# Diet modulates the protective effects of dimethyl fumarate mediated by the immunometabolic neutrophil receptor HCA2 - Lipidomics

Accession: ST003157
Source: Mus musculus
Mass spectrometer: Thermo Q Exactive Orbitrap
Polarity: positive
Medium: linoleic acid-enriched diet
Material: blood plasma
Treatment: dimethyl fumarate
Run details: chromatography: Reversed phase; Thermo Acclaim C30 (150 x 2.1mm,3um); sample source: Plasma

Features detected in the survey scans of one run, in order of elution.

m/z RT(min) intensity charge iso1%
617.586 21.81 1.1e6 - -
674.671 21.86 5.6e6 - -
1968.818 21.86 4.1e6 - -
780.781 21.86 2.1e6 - -
1025.989 21.86 1.9e6 - -
383.331 21.86 8.2e5 - -
864.837 21.91 8.6e6 1 56
651.607 21.91 8.3e6 1 43
287.273 21.91 8.0e6 - -
737.695 21.91 6.5e6 1 68
313.288 21.91 5.2e6 - -
257.226 21.91 4.4e6 - -
273.257 21.91 4.3e6 - -
894.849 21.91 4.0e6 1 65
259.242 21.91 3.5e6 - -
869.794 21.91 2.3e6 - -
261.257 21.91 1.7e6 - -
1890.772 21.91 1.3e6 - -
2569.406 21.95 1.0e7 1 97
565.555 21.95 9.3e6 1 44
2544.393 21.95 7.8e6 1 59
1955.810 21.95 6.8e6 1 141
369.327 21.95 6.8e6 - -
839.825 21.95 4.7e6 - -
843.777 21.95 2.6e6 1 59
993.936 22.00 1.1e7 1 84
647.574 22.00 8.8e6 1 37
1334.249 22.00 7.8e6 1 56
960.895 22.00 7.4e6 1 70
1929.794 22.00 4.5e6 1 136
2575.369 22.00 4.1e6 - -
986.912 22.00 2.6e6 1 75
1916.795 22.00 2.4e6 - -
1254.198 22.00 1.5e6 - -
1905.804 22.05 6.9e6 1 147
1936.765 22.05 4.5e6 1 152
1264.196 22.05 2.9e6 - -
682.647 22.05 2.8e6 - -
913.820 22.05 2.7e6 - -
939.835 22.05 2.4e6 1 80
